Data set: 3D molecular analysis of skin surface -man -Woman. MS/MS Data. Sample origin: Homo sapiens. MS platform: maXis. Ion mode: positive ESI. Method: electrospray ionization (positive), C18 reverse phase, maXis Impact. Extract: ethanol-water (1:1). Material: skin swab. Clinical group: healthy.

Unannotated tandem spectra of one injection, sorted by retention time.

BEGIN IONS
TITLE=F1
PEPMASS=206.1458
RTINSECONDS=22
196.9773 58
196.2434 25
189.1333 61
188.1259 62
188.0508 67
187.0696 50
187.0016 48
163.0768 53
162.0517 81
159.0585 89
132.9644 86
130.0365 84
128.9857 62
128.9518 52
120.0684 100
119.0587 81
119.0066 47
117.9301 42
113.0245 67
END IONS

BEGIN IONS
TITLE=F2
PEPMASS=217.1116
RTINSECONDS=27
217.1095 100
215.2002 27
215.1330 26
214.1301 30
201.1299 68
197.0444 27
187.1186 36
185.0013 36
174.9951 39
174.1301 28
174.0723 23
173.1284 30
170.9930 35
168.8166 34
167.0681 36
144.1645 23
143.0341 35
132.1053 37
131.0142 33
128.0179 39
116.0745 30
111.0382 14
END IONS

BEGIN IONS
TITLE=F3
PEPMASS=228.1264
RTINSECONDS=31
216.1381 52
211.1380 47
209.0640 42
205.1147 56
202.9770 43
193.0116 40
191.0893 40
188.1271 52
169.0441 40
167.1039 40
167.0715 85
166.0838 58
163.9393 56
157.9110 43
153.1262 45
149.0923 46
149.0655 41
144.9803 40
142.9554 45
141.9650 57
120.0836 100
118.0856 48
END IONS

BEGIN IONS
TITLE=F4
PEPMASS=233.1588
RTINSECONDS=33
231.1778 82
216.0533 25
215.1342 70
211.1206 100
193.9250 77
192.9784 67
187.9715 25
187.1456 88
187.0939 79
185.1039 86
174.1063 72
158.9630 82
157.0867 81
146.0486 70
143.9446 72
132.1006 79
130.0500 67
129.0059 79
128.9471 77
119.0173 95
117.9343 65
101.0722 89
END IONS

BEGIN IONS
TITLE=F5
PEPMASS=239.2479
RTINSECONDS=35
237.0885 67
223.1993 58
220.1504 57
194.0804 98
183.0871 63
180.0996 100
177.0255 83
174.9977 85
165.0625 72
154.9665 48
140.9756 53
139.1128 47
111.0507 92
103.0547 45
END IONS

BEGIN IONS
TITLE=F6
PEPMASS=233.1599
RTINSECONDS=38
231.1720 100
216.0476 51
214.7945 40
213.1236 56
199.1259 34
198.0905 55
195.0659 48
192.9620 49
191.9708 53
188.1272 16
187.1376 41
186.1534 47
186.1208 32
176.0471 49
171.0633 54
149.0414 56
146.1305 37
144.9613 48
139.0752 51
126.9931 33
116.1088 41
102.0933 43
END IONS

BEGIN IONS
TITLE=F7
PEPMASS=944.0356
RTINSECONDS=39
922.9902 62
874.4194 43
857.4191 77
851.3519 64
846.8750 60
806.3963 81
795.9416 47
787.8883 57
773.8299 40
766.9033 53
740.6127 43
701.0877 81
672.9371 74
651.9117 47
633.9130 83
539.8278 57
441.1382 64
437.5092 91
414.0067 87
356.1483 83
286.1181 100
206.1339 81
END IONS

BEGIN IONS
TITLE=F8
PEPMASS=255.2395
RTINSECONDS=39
253.1796 34
253.1197 100
239.1411 62
237.2234 72
237.1497 66
229.2243 36
219.2094 47
212.8999 19
207.1377 64
202.1302 71
197.0833 55
185.9009 52
159.0785 67
153.1213 74
130.0047 10
119.0804 86
END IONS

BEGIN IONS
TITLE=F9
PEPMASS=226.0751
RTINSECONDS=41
224.1219 18
209.0957 80
206.0278 92
192.1886 90
191.1774 88
186.9743 71
186.9552 69
182.9766 69
179.0568 75
178.0489 100
175.8543 31
169.1658 33
167.0679 100
151.1111 59
133.0102 51
END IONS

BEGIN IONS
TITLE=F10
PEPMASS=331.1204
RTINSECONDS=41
315.1251 37
314.2743 34
313.9851 35
311.1703 33
292.3354 5
288.0199 25
285.2738 17
282.9124 35
274.1345 36
274.0126 14
249.0044 33
247.1238 44
243.1449 41
235.1283 31
220.0588 35
219.0591 47
174.0302 42
149.0628 100
142.0148 28
137.0245 41
END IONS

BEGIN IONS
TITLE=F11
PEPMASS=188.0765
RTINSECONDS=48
168.0751 39
146.0617 85
143.0744 9
130.1362 30
130.0477 41
128.9561 100
128.1055 36
125.9880 52
121.9818 21
118.0638 36
116.9487 28
115.0582 39
111.0653 49
97.9673 41
97.0672 33
93.8899 18
END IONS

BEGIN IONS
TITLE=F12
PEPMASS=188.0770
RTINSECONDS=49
163.9469 36
161.9375 41
155.1026 20
153.0547 28
146.0619 100
143.1220 40
140.1426 27
129.9456 30
123.0832 34
118.0674 52
117.0670 24
115.0527 27
104.0489 44
100.9322 41
END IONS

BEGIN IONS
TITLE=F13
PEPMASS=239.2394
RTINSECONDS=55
237.1135 75
237.0730 40
230.1381 100
223.2437 28
223.1159 61
221.0754 60
219.0561 70
208.1412 66
199.0003 81
193.0032 72
173.0889 43
169.0001 94
133.0813 58
133.0630 67
124.0787 55
87.9008 63
END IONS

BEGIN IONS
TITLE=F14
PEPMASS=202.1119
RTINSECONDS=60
200.2344 35
200.1993 33
188.0941 42
188.0705 100
187.0992 27
186.9985 41
185.1038 50
183.0302 35
182.9790 34
177.8898 31
170.0597 29
163.0867 39
161.1331 31
159.0859 30
144.0777 39
143.0750 38
130.0113 36
122.8999 58
118.0643 40
117.0691 26
114.0549 31
91.0538 29
END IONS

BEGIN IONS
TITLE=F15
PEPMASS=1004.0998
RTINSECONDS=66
956.0684 40
954.1433 22
944.9691 22
943.9976 100
893.0956 27
891.4549 27
886.8558 33
823.8897 23
818.5972 27
817.9995 30
777.4595 27
758.0880 27
756.0565 29
732.4565 35
723.4252 45
695.8065 32
660.9410 39
642.0353 28
590.9388 33
308.2630 32
225.1118 40
207.0114 20
END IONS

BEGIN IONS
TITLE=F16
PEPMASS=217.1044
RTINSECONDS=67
217.1037 100
199.1784 47
199.1307 43
193.1110 40
193.0004 18
177.0516 19
176.9404 43
159.0984 45
159.0005 43
156.0781 41
128.9854 46
128.9538 44
111.0799 45
END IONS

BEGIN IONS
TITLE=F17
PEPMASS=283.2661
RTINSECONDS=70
281.7416 18
281.1807 44
267.9843 44
267.2973 6
267.2550 46
267.1932 32
265.1347 43
247.2048 30
243.2314 16
241.9512 44
226.0712 55
223.1008 100
214.1384 55
206.8940 70
197.0886 33
160.9134 6
153.1236 45
144.9873 43
121.0843 45
97.0318 30
END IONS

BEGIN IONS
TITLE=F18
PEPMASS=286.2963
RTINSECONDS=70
284.2994 29
284.1854 64
273.9924 49
268.1830 65
267.0696 67
265.9098 65
261.8623 80
257.2518 84
250.0792 80
245.8268 55
230.1258 100
226.0623 65
201.1973 89
193.0501 64
157.1215 60
157.0816 96
156.0780 67
147.0265 56
138.9318 71
133.0376 78
102.0689 36
END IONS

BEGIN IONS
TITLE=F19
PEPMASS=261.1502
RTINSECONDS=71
245.1265 63
245.0879 50
244.1219 100
243.0824 44
219.9374 41
204.0811 44
201.1860 43
188.1377 38
167.1166 48
157.0816 43
153.0448 49
151.1451 44
146.0605 66
133.1042 40
125.0915 38
END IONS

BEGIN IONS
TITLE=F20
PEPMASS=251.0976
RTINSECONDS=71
251.1010 100
249.1925 9
249.1360 36
249.0323 33
243.2935 16
237.0176 34
207.9688 40
199.0717 38
192.9726 13
189.0615 51
186.9304 36
175.2160 38
170.0753 17
158.9679 36
145.0688 31
136.0759 54
136.0523 22
128.9063 26
END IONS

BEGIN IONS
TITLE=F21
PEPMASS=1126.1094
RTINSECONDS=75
1048.4899 40
1021.9367 37
998.0742 44
940.4534 38
924.0414 45
922.0120 83
888.4033 53
855.5601 51
845.5425 47
677.9828 38
600.5369 37
305.1472 51
301.0416 42
213.1029 44
205.1012 100
203.0562 51
198.0958 56
190.0726 50
188.8591 47
188.0708 92
146.0533 52
96.0522 50
END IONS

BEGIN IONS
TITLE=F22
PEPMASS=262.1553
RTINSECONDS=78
259.1640 45
245.1122 59
244.1144 37
243.0668 38
243.0451 37
230.0517 5
218.9762 36
200.9545 40
198.1180 100
193.1302 36
174.9841 39
164.9343 16
159.0958 31
151.0081 43
146.9999 20
133.1156 42
132.1255 8
132.1044 55
125.0959 50
80.0643 38
END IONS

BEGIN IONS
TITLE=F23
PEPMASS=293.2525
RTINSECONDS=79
291.3013 20
291.1858 23
291.1383 23
277.1075 26
275.0177 24
273.1365 23
251.1219 16
247.0858 17
239.0131 16
233.0178 29
214.1033 21
207.0628 21
191.0807 33
183.1055 20
161.1393 28
160.1337 100
136.0824 31
134.1278 22
132.1003 17
127.1050 19
126.9480 27
102.0910 27
END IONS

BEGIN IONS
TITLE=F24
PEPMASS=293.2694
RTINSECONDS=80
291.2368 23
291.1010 18
274.2270 23
274.0648 20
273.2024 21
273.0840 23
255.2289 20
248.0941 22
205.0289 22
183.1039 52
161.1406 26
161.0573 18
160.1357 100
150.0559 20
143.1028 24
142.1261 20
140.1071 20
112.1142 17
107.8774 26
102.0884 21
99.0813 29
90.8962 21
END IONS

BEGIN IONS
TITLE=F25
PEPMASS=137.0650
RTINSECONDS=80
137.0639 81
135.1022 57
120.0463 51
119.9744 67
116.0614 100
106.0682 64
93.0471 64
END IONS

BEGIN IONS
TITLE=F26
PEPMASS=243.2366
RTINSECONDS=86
241.1008 30
229.1153 34
225.1178 33
225.0849 20
211.1031 35
203.1498 34
200.0303 44
183.1352 20
183.1001 100
183.0598 23
180.1260 9
171.1385 36
170.9745 31
167.0729 47
160.9633 27
152.9636 28
146.9976 34
144.8915 12
128.9492 33
114.8469 23
114.0952 34
99.0793 36
END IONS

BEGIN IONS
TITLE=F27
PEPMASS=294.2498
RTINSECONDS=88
294.2477 54
289.6869 39
277.2136 32
277.1772 28
256.0085 47
243.1724 35
237.1187 40
234.0428 30
229.1035 26
223.0443 23
209.1155 38
184.1006 28
183.0979 28
181.9521 39
173.0102 34
160.1331 100
142.1222 61
140.1071 39
108.0863 20
104.9806 50
102.0890 19
END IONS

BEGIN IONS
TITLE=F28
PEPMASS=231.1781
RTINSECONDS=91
229.2129 54
229.1536 72
229.1173 64
229.0914 38
214.1471 38
199.2121 45
197.1669 42
196.1287 39
194.9710 53
190.9626 100
189.9573 62
185.1470 40
183.1149 47
175.1132 38
172.9761 35
144.9633 42
131.9723 34
128.9420 40
117.9604 35
116.0678 38
101.1081 46
95.9937 35
END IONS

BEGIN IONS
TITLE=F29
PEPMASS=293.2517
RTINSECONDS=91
277.1739 21
275.1895 11
259.1065 23
251.0337 30
233.1090 34
225.0222 25
212.8385 22
208.9802 23
193.9941 23
179.0751 19
168.8654 20
166.0788 23
164.8475 9
161.1406 27
160.1333 100
146.0677 23
142.1237 26
139.0374 31
102.9232 25
END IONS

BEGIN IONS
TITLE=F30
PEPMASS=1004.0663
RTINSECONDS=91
944.9861 40
944.5465 12
943.9869 100
908.8591 34
842.9690 58
841.9177 20
784.8455 57
784.4386 43
770.4499 23
695.8848 37
666.9968 17
613.3082 5
542.4379 6
535.1117 25
514.8082 35
464.9625 41
275.0805 26
234.8442 28
END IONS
